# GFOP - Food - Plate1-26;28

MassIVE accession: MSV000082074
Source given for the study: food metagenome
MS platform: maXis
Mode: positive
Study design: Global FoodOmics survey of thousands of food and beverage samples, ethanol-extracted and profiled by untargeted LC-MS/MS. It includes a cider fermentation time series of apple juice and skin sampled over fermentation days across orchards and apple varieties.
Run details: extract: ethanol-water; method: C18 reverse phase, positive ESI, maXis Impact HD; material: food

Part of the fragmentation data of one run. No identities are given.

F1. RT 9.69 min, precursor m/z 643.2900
> 640.4113:3
> 643.2888:100

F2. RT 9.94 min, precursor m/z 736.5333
> 556.4706:1
> 736.5342:100

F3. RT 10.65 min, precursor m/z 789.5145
> 184.0729:57
> 185.0765:6
> 190.9010:11
> 208.9105:4
> 284.8114:9
> 511.2878:9
> 512.2899:4
> 533.2758:12
> 534.2750:4
> 787.5368:4
> 789.5110:100

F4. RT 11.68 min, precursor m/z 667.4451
> 651.4276:7
> 667.4445:100

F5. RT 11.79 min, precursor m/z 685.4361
> 683.4429:1
> 685.4363:100

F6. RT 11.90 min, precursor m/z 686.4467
> 670.7877:9
> 671.1166:7
> 683.4424:4
> 686.4513:100

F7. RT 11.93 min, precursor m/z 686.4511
> 417.2475:5
> 475.2894:7
> 533.3342:5
> 671.1082:5
> 671.4590:4
> 686.4511:100

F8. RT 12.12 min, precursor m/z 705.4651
> 394.2476:8
> 481.3001:10
> 533.3310:7
> 649.4097:8
> 690.1254:7
> 690.4655:10
> 690.7967:14
> 705.4600:100

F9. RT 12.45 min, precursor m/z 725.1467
> 135.0022:6
> 158.9655:6
> 452.2892:5
> 597.3846:5
> 685.4486:8
> 709.4779:9
> 725.1477:100
